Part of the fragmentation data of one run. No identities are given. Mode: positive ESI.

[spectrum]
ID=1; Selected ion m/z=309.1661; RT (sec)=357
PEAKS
91.0663 59
105.0366 59
115.0646 59
121.0731 85
130.0490 93
132.0810 81
143.0812 70
147.0916 57
149.0288 63
178.0868 100
185.1347 87
191.0918 59
192.1343 59
196.1013 59
211.0739 67
221.0823 61
232.1149 63
239.1123 59
257.0629 96
266.0346 74
273.1071 59
279.1357 59

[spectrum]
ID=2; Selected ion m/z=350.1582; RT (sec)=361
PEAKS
84.0447 11
103.0541 26
130.0497 11
130.0647 34
131.0732 7
132.0798 6
134.0608 6
147.0749 8
158.0597 39
159.0664 14
160.0768 14
175.0867 29
176.0708 10
186.0560 10
203.0830 40
204.0647 100
205.0690 23
221.0928 17
287.1024 11
314.1095 6
332.1272 19
350.1531 7

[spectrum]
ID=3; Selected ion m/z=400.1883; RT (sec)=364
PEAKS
100.0745 14
106.0447 15
121.0268 16
122.0653 22
131.0617 15
143.0263 15
154.0850 16
168.9426 14
184.1017 23
217.9479 17
243.1032 15
245.9855 14
246.0887 50
247.0743 14
249.0852 17
250.1179 24
264.0991 100
271.1172 30
324.0464 15
346.6635 18
358.1813 28
359.9218 16

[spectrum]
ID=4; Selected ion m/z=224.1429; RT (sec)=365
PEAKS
79.0575 6
91.0530 40
92.0580 6
93.0715 43
94.0759 9
103.0521 8
109.0626 6
115.0646 12
119.0489 17
120.0802 15
121.0661 19
136.0798 12
147.0805 7
154.1534 7
162.0718 8
163.0777 18
164.0462 12
165.0564 100
165.0721 16
165.1243 10
166.0836 9
222.1520 8

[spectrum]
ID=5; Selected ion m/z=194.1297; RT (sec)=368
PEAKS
79.0548 13
80.1159 5
89.0471 12
91.0531 12
105.0724 66
105.0858 16
106.0702 38
106.9166 5
107.0498 57
107.0956 9
107.1384 9
108.0551 21
115.0547 10
125.0031 11
130.0769 13
133.0666 38
135.0439 100
135.0772 9
138.0630 10
169.9928 10
176.8813 5
190.0879 9

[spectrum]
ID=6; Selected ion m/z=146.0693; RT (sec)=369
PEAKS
87.0191 4
89.0384 27
89.0506 9
90.0460 8
91.0547 72
92.0585 8
109.0786 4
115.0538 10
115.0629 3
116.0508 7
116.0627 9
117.0562 32
117.0704 9
118.0649 100
119.0670 17
128.0547 5
143.0704 18
144.0806 52
144.0952 8
144.1255 6

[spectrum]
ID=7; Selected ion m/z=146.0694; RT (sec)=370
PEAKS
89.0391 21
90.0477 19
91.0547 41
102.0450 8
104.0583 5
115.0522 17
117.0602 16
117.0709 10
117.0866 3
118.0652 100
118.1375 4
119.0761 4
121.9649 3
124.9483 3
128.0462 5
128.0543 5
128.0630 4
143.0722 26
144.0802 55
144.0904 19

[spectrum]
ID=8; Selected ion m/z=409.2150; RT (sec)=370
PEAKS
118.0657 9
142.0656 3
144.0817 14
146.0600 41
147.0651 4
159.0915 8
170.0605 6
188.0713 100
188.1037 4
189.0738 10
205.0978 51
205.1199 4
206.1021 6

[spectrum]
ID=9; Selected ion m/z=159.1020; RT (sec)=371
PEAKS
84.9608 19
89.0370 22
98.9810 30
102.9696 25
103.0535 23
104.0583 26
115.0465 24
115.0662 24
117.0551 24
130.0664 69
132.0813 100
133.0831 22
140.0505 25
148.9784 27
157.0789 23
157.1173 21

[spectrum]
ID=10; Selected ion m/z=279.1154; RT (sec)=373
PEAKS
107.9488 12
121.0276 12
121.0386 9
121.0881 9
136.9539 36
145.9613 10
149.0228 100
150.0593 20
155.0038 10
173.0478 15
176.9863 62
178.9801 13
178.9983 34
195.0011 12
195.9986 12
202.9984 11
205.0123 11
219.0528 31
232.1089 10
233.0962 22
236.0331 9
238.0512 19

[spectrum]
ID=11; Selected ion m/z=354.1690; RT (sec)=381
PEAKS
95.0593 25
105.0444 27
110.0705 26
116.0701 30
121.0792 100
143.0391 24
151.9905 28
165.0653 25
169.0879 30
173.0986 26
180.0842 52
200.0937 24
206.9355 24
208.0732 45
225.1041 45
226.0952 25
226.9269 25
246.0575 25
252.0803 28
271.0114 37
280.1751 25
292.0807 28

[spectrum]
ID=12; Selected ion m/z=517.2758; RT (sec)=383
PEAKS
106.0654 5
121.0762 48
187.0905 8
232.1082 18
233.0909 6
233.1086 4
250.1184 100
250.1686 3
251.1221 10
268.1284 20
269.1309 3

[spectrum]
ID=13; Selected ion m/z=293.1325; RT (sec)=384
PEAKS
84.0438 37
91.0540 28
119.0503 23
119.0603 19
123.0459 24
136.0758 57
136.0853 34
136.1111 11
137.0830 18
149.1050 16
153.0714 18
161.1047 11
165.0518 48
165.0633 11
168.0607 17
182.0835 68
187.0761 22
218.0926 11
232.0985 12
246.1632 11
247.1076 100
248.1390 10

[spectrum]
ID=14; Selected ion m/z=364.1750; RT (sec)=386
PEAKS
118.0651 8
130.0655 11
131.0483 11
135.0559 13
137.0705 16
145.0644 10
146.0592 26
153.0416 9
155.0621 11
158.0600 41
159.0712 14
172.0759 100
173.0772 30
183.0252 9
200.0742 16
217.0937 31
218.0812 32
233.1142 11
235.0971 12
302.1222 10
346.1449 11
347.1469 10

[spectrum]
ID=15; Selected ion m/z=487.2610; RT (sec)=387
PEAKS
106.0657 47
152.0584 13
182.0994 16
183.1060 23
203.0834 18
206.0841 12
212.1179 100
213.1214 27
224.0948 12
323.1411 35
323.1529 19
340.1822 17
340.9129 12
341.1534 15
358.1913 33
359.1903 14
469.0798 13
469.2198 15
469.2572 12
470.2202 18
471.2148 14
474.9549 12

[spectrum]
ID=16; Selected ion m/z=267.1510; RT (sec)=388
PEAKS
84.0455 24
94.0634 15
121.0664 100
130.0462 30
130.0588 33
138.0918 62
138.1170 18
143.0519 14
144.0791 15
146.0760 18
148.9896 15
153.0852 15
184.0934 23
185.9382 17
189.0341 14
202.9555 22
216.9163 15
221.1397 32
224.0604 15
250.1009 38
250.1469 15
260.0018 14

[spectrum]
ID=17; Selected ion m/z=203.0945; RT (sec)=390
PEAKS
84.9735 19
101.0216 24
106.9436 29
118.0632 100
118.9458 16
127.0567 28
128.0786 18
128.9619 25
130.9408 25
131.9773 51
132.9630 30
136.9536 26
141.9719 22
146.0591 52
146.9617 33
148.9709 20
148.9915 18
159.0903 28
178.9927 16
179.0234 30
181.9499 24
188.1028 19

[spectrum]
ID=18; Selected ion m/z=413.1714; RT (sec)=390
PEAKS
120.0810 4
130.0510 5
136.0630 36
137.0679 3
162.0416 55
188.1066 4
268.1058 3
281.0997 100
281.1599 4
282.1028 11
282.1488 3

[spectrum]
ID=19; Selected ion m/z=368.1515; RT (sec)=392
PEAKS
91.0546 21
91.0626 19
103.0877 18
105.0727 20
106.0633 34
114.0384 26
114.0443 26
118.0377 22
147.0924 24
160.0533 32
175.0840 39
191.0854 30
233.1305 19
261.1086 35
279.1154 44
280.9290 20
307.1100 100
308.1112 29
324.1360 76
324.1508 41
324.1546 25
361.1171 26

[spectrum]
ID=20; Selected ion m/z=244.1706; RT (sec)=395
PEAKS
83.0487 27
85.0278 100
86.0323 5
101.0603 4
131.0722 3
159.9640 8
173.9879 4
182.0883 4
185.0830 39
185.1146 4
186.0844 4
187.9692 4
190.9669 3
200.1111 4
200.1262 5
242.0899 3

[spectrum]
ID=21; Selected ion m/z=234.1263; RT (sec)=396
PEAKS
103.0550 83
123.0612 29
125.0698 27
131.0845 49
141.0705 27
143.0666 28
147.0788 47
147.1121 28
165.0594 28
167.0874 32
174.0808 31
175.0769 36
175.0901 38
176.9816 54
177.1012 27
188.1029 81
188.1133 100
189.1372 35
193.0297 50
203.0866 29
218.0902 43
234.1261 49

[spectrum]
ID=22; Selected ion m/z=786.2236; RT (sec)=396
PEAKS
121.0790 11
136.0609 56
199.0838 11
243.0842 13
251.1393 16
267.0643 11
342.1068 14
348.0724 91
439.1030 100
439.1301 31
440.0831 20
440.0986 21
440.2173 18
441.1073 15
475.7359 12
496.0282 12
501.7657 19
506.6882 14
661.7010 12
671.5743 12
742.6927 12
780.7913 12

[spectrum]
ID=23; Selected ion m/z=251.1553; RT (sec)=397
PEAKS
79.0543 11
91.0548 5
103.0544 29
103.0696 7
105.0672 11
120.0812 53
121.0831 9
128.0474 12
131.0514 12
146.0565 8
149.0627 5
166.0868 18
166.1054 9
167.0929 7
188.1079 100
189.1095 19
193.0858 5
204.0665 10
205.0569 4
212.9539 6
234.1138 85
235.1165 14

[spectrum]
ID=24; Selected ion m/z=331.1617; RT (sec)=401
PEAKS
92.0477 5
103.0536 7
104.0583 4
130.0647 15
140.0505 6
147.0749 5
155.0651 6
156.0673 10
157.0724 10
157.0824 7
158.0600 8
158.0829 12
159.1018 4
169.9250 4
170.0647 5
182.9238 5
185.0707 100
185.0925 16
186.0801 28
187.0794 9
201.0947 6
202.1027 14

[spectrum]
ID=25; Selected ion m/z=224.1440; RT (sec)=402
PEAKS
91.0538 66
91.0669 9
92.0555 8
93.0693 36
102.1093 6
104.0521 8
110.0574 7
119.0508 13
120.0806 7
121.0653 36
121.0826 7
135.0907 10
141.0650 6
145.0660 14
149.0242 8
156.9773 6
163.0743 31
165.0555 100
166.0532 9
180.0880 6
182.1131 6
207.1514 6

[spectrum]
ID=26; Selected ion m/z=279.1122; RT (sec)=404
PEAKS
94.0679 10
132.9984 25
135.9444 14
141.0614 11
149.0025 14
149.0256 83
153.9552 24
154.0783 12
158.9686 11
161.0075 10
169.0390 13
173.0462 10
176.9848 100
177.0059 16
179.0028 27
201.0477 14
205.0032 11
214.0915 12
219.0563 27
221.0164 13
236.0304 26
238.0498 25

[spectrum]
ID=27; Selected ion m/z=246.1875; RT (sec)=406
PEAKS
85.0284 100
86.0307 9
105.0303 4
113.9801 3
139.0613 4
143.0318 3
144.1005 8
152.9564 4
157.0732 5
166.0758 4
169.0840 6
174.9848 3
175.9744 4
182.0511 4
187.0964 23
188.1008 14
191.2082 4
192.1046 4
213.8519 4
242.9410 4
243.0842 4
244.0661 4

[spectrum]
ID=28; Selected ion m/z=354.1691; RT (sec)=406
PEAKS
84.0180 37
86.0976 33
152.0630 84
153.0711 47
168.0815 53
180.0819 67
181.0907 83
189.0657 33
197.9148 34
198.1194 35
208.0910 49
209.0878 100
211.1006 35
215.0760 40
219.1088 33
232.1024 34
241.1504 37
250.1302 56
283.1631 42
310.2487 47
315.0844 38
352.1748 39

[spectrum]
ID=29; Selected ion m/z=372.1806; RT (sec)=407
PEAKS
158.0917 6
168.0809 13
179.0714 9
180.0802 53
180.0931 9
181.0793 12
208.0768 24
209.0827 10
209.1103 8
210.0890 27
210.1014 9
211.0851 6
225.1050 22
226.1021 6
249.1007 8
250.1151 14
312.9874 6
330.8831 7
331.8473 6
354.1475 100
355.1418 19
356.1544 8

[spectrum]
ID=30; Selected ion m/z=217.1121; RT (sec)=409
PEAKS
84.0433 6
89.9405 5
105.9580 7
112.1164 6
125.0065 6
129.0640 10
131.9729 7
137.0665 6
139.0541 6
143.0750 20
144.0804 100
145.0828 17
146.0590 12
151.0220 6
156.9811 10
167.9949 7
170.1007 6
171.0543 7
171.0921 12
176.9824 26
198.1001 7
206.0951 7

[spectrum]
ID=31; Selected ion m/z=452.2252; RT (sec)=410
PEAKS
121.0777 28
159.0921 23
178.0968 14
178.9313 15
186.1094 14
187.0253 13
201.0042 13
206.1019 19
218.1013 36
231.0964 32
232.1005 55
233.1096 100
237.1187 23
243.9776 14
250.1221 56
268.0985 13
279.1558 21
288.1208 20
292.1749 17
306.1301 14
368.9695 17
379.1872 16

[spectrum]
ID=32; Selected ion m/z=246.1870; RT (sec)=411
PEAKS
85.0287 100
86.0321 8
144.1023 11
187.0976 35
188.1019 5

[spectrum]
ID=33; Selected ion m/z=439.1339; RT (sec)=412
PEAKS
144.0773 38
152.1443 53
172.0870 47
172.0980 57
173.0825 35
180.0757 36
182.0656 37
184.0851 40
201.0086 39
209.0859 41
213.0826 52
224.1141 55
226.1012 49
243.0879 100
254.1432 39
385.1783 37
394.2290 38
396.0941 65
396.2485 52
397.1065 36
399.3549 34
402.7732 39

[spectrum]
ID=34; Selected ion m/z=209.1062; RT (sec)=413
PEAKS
85.1034 14
91.0605 27
103.9412 19
104.0599 20
111.8734 21
111.9366 19
124.0362 19
124.0635 25
132.0432 21
137.0432 22
149.0606 100
150.0528 16
153.9805 16
164.0481 23
165.0367 45
165.0555 19
187.9790 17
190.1724 18
192.0092 19
199.0363 17
204.9474 18
207.1183 22

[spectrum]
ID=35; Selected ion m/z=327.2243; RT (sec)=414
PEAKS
89.0593 48
93.0772 27
99.0953 27
110.1011 27
117.0767 31
120.0100 31
130.0490 33
133.0908 38
147.1195 28
173.9576 34
195.0545 29
196.0971 36
225.1088 50
235.1379 35
239.0602 29
248.0209 32
262.1566 54
280.1673 100
282.1811 57
285.9649 28
287.0791 28
306.2078 31

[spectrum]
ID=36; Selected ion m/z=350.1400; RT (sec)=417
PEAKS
91.0540 21
106.0653 100
107.0702 9
114.0036 10
114.0381 14
118.0653 16
135.0255 6
146.0610 13
147.0285 10
160.0429 27
164.0453 8
164.0545 11
165.0515 7
165.0667 8
172.0721 6
174.0547 54
175.0589 5
192.0479 56
193.0531 11
211.0723 10
259.0845 7
305.0954 7

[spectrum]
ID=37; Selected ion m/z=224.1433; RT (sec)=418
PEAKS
80.0577 14
81.0311 9
91.0547 100
93.0673 45
94.0857 7
103.0544 10
119.0510 7
120.0678 10
121.0656 47
122.0647 17
132.0749 7
135.0425 14
149.0251 8
149.0700 8
153.0132 7
164.0500 8
165.0558 78
165.0680 24
166.0995 7
180.0642 19
182.0656 8
183.0729 7

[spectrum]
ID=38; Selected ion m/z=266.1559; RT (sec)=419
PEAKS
85.0281 100
105.0338 18
105.0680 3
107.0467 5
111.0734 3
113.9572 3
118.0576 4
121.0785 6
123.0425 7
144.0909 4
144.1021 10
179.0890 3
179.9422 3
180.0983 4
191.0304 3
207.0643 50
207.0875 6
207.1088 5
208.0695 7
264.0632 3
264.1976 4
266.1584 13

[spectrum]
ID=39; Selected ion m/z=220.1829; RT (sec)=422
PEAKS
90.0771 18
90.9451 16
94.9578 16
105.0601 15
107.0488 24
117.0696 47
120.0620 15
133.9870 15
141.0905 15
147.0657 19
148.9885 34
149.0270 16
151.9867 18
152.1434 18
153.9539 60
161.0965 100
163.0360 19
167.9989 16
170.0927 18
176.9841 29
176.9953 16
178.1238 22

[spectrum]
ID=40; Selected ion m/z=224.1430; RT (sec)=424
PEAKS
77.0344 8
79.0575 12
84.0784 8
91.0535 90
93.0694 86
94.0705 14
95.0518 8
96.9387 8
103.0535 15
110.0609 9
115.0547 8
118.0476 10
119.0484 16
121.0632 54
121.0761 10
122.0614 15
163.0770 10
165.0554 100
165.0829 15
166.0580 14
178.0620 8
214.9997 8

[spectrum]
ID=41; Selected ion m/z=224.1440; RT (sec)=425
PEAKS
77.0411 8
80.0570 5
89.0384 5
90.0480 4
91.0548 24
93.0709 35
93.0905 5
94.0708 8
95.0498 8
103.0549 8
119.0489 17
120.0436 5
120.0553 7
121.0632 22
136.9536 4
149.0202 9
163.0633 5
165.0551 100
165.0791 5
189.0825 4
190.0837 4
222.1192 5

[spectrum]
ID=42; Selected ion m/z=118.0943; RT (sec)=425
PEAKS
90.0553 61
105.0382 100
111.0718 100
115.0038 72

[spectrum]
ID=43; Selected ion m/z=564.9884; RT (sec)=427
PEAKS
86.0974 59
110.0713 61
143.1220 62
145.0618 26
157.1375 19
170.0922 20
171.1128 29
189.0902 24
198.0766 21
198.0897 100
216.0991 64
217.1065 27
218.0886 19
235.1167 45
239.1136 30
301.1850 47
329.1776 51
358.2088 19
386.2047 20
492.9169 20
493.2531 26
499.2827 24

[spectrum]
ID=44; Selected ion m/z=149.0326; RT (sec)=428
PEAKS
90.9845 6
91.0538 100
91.0631 29
96.0619 9
109.0243 8
122.0613 10
130.9689 6
132.1013 10
134.0934 8

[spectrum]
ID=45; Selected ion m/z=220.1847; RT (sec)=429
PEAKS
91.0531 8
91.0619 7
94.0397 8
103.0535 7
106.0667 9
107.0718 8
115.0536 9
119.0484 17
128.0630 8
130.9618 7
131.0863 10
132.9857 16
148.9933 10
153.9546 25
157.1327 9
159.0748 10
161.0951 100
162.1030 9
163.0404 16
163.9795 8
183.0584 7
191.0198 8

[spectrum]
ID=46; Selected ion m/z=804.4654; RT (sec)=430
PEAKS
110.0698 46
129.1032 64
145.0618 29
183.0735 77
185.0916 31
186.0876 62
187.0902 30
201.0866 49
201.0917 49
212.0643 37
216.0994 49
229.0961 43
274.1107 42
283.1023 46
313.1894 100
315.1349 35
338.1833 26
362.1976 72
429.1727 39
512.2081 39
513.2133 28
748.9230 33

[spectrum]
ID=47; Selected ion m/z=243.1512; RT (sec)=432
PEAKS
80.0584 27
86.0944 100
98.0602 23
100.9678 20
113.9605 21
132.9595 19
132.9701 21
135.0773 23
147.1492 26
161.0347 23
165.0928 20
174.9868 23
177.9586 50
183.0128 21
185.0292 20
187.9937 20
197.1286 36
198.1324 20
204.0433 18
220.0752 18
222.0188 26
235.0535 19

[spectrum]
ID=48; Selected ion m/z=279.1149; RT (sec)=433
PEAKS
92.0610 13
95.0041 10
104.0505 10
121.0251 10
133.0001 10
136.9536 16
147.0787 10
149.0264 100
150.0303 15
171.0323 11
173.0511 24
176.9854 65
183.0376 13
197.0146 10
201.0405 19
202.9997 15
205.0144 16
219.0528 44
223.0259 17
236.0300 23
238.0388 30
243.1343 10

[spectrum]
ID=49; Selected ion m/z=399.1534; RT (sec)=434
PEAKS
103.0382 98
106.0273 62
133.0858 100
155.1223 67
164.0814 75
180.0798 60
186.0948 67
196.1292 67
219.0771 60
233.1072 63
238.0967 81
239.9771 60
246.0977 63
261.1410 60
279.0821 67
285.1940 65
298.8934 65
308.1315 60
330.2263 73
349.1219 75
356.2631 63
382.2455 62

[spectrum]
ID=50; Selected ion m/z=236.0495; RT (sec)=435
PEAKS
81.0696 23
91.0531 35
105.0790 22
114.9809 22
125.0022 100
131.0547 22
141.1032 21
145.0786 25
150.9881 25
156.0064 21
164.9807 22
168.0604 25
173.0865 29
174.9970 22
175.0176 55
175.0729 71
176.8894 21
177.0610 25
179.1115 30
193.0266 35
220.1342 22
227.9959 22

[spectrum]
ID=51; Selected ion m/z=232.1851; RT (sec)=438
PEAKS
91.0765 10
112.1148 8
115.0547 10
117.0717 10
118.9809 8
129.0707 18
131.0863 16
139.0180 9
145.1064 15
152.0113 10
155.0308 9
158.0732 12
167.9751 9
173.0952 100
173.1158 16
174.0977 30
175.0699 9
180.0839 10
206.0907 14
226.9708 11
230.0694 9
232.1849 12

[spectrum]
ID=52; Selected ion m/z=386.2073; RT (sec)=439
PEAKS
84.0433 5
94.0658 5
130.0499 7
134.0701 8
135.0779 9
136.0820 6
170.0464 6
183.0900 8
195.0880 6
210.1010 27
211.0875 5
213.1012 9
222.1007 8
238.0991 8
240.1136 100
240.1416 6
241.1164 26
245.1061 9
265.1324 7
356.1691 4
356.1802 4
368.1689 5

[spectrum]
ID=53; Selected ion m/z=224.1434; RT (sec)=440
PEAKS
77.0382 16
79.0534 7
90.0437 8
91.0548 82
91.0663 17
93.0698 55
94.0738 15
102.0474 8
103.0551 9
117.0584 9
119.0497 23
120.0587 8
120.0687 9
121.0661 36
121.0783 15
122.0725 15
124.0533 9
134.9812 7
162.0907 11
163.0370 14
165.0551 100
166.0598 20

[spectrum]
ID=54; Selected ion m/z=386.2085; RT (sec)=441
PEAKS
106.0680 12
120.0687 10
122.0613 11
130.0517 12
135.0829 9
181.0755 8
182.0810 8
183.0943 14
195.0924 7
205.1083 8
210.1053 19
213.1049 14
238.0878 23
239.0921 7
240.1123 100
240.1427 9
241.1212 27
256.1321 17
265.1251 8
269.1272 7
324.1661 7
356.1755 18

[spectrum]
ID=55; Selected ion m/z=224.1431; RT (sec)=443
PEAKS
77.0357 7
79.0534 8
91.0541 98
91.0838 7
92.0580 13
93.0704 100
94.0827 9
103.0538 35
105.0743 9
118.0726 8
119.0456 14
121.0650 25
135.0559 10
142.0923 7
163.0761 21
164.0793 15
165.0568 95
166.0560 37
166.0738 10
190.0689 7
199.0903 8
222.1101 8

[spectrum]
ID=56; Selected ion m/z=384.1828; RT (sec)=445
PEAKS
82.0290 9
92.0536 8
115.0547 13
120.0825 10
160.0862 15
165.0687 23
182.0957 17
184.0770 14
197.0522 9
209.0873 15
210.0810 12
210.0944 23
211.1006 8
223.0785 10
238.0861 100
238.1008 27
239.0939 48
240.1028 9
255.1138 18
286.2213 8
346.3672 8
348.0044 8

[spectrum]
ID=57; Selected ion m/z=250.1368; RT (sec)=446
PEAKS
84.0419 22
86.0931 67
87.0991 23
90.9451 25
110.0238 33
116.0322 34
117.0700 51
145.0639 23
151.0891 27
156.1039 39
166.0852 40
166.1060 63
167.0926 44
184.0904 30
187.0818 24
188.1575 22
193.0877 69
193.0971 100
198.9261 25
202.1070 71
232.0735 52
238.1451 44

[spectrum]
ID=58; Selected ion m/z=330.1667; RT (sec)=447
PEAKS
80.0482 22
106.0872 16
108.0469 25
108.0578 20
121.0383 30
123.0712 31
135.0639 42
136.0611 24
136.0754 16
137.0038 16
147.0554 25
149.0699 100
149.0818 23
149.1121 19
168.1040 15
180.0634 26
226.0970 71
235.1403 16
244.1111 33
250.9526 26
271.1122 20
330.1715 49

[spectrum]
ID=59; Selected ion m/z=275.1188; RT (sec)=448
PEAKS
103.0753 23
113.0341 29
129.0697 37
135.0506 29
137.0683 24
154.0675 42
155.0804 33
158.9716 41
169.0800 23
169.0979 27
176.9854 100
184.0732 47
192.1725 23
200.0004 49
203.0016 29
205.9303 25
218.0881 22
225.0790 22
227.0907 26
234.9643 25
238.8875 26
255.1716 23

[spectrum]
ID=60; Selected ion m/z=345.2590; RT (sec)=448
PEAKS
84.0672 25
84.0834 41
124.0413 29
133.0813 26
136.0379 26
145.0768 26
180.0654 26
180.0806 41
187.0860 24
203.9449 25
206.0182 27
209.1081 30
211.0857 100
211.1169 48
225.8766 25
240.1574 28
256.1335 29
272.2122 54
301.2509 46
313.0280 25
321.1210 26
343.1808 48

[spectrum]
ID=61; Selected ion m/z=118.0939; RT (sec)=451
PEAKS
78.0048 76
94.9936 17
102.0552 61
105.0420 100
116.0519 63

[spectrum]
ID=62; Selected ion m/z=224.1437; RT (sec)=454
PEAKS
77.0425 6
79.0519 15
81.0697 6
91.0548 54
93.0693 30
95.0489 5
103.0528 9
103.0597 6
111.0508 7
118.0676 6
119.0501 21
120.0537 9
121.0650 64
149.0214 6
150.0078 6
153.0397 5
163.0614 6
163.1220 6
165.0554 100
166.0625 11
207.0963 6
213.0490 7

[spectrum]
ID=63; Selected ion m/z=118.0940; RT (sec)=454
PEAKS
105.0382 100
108.0419 26
109.9902 39
111.9828 88
113.9670 35
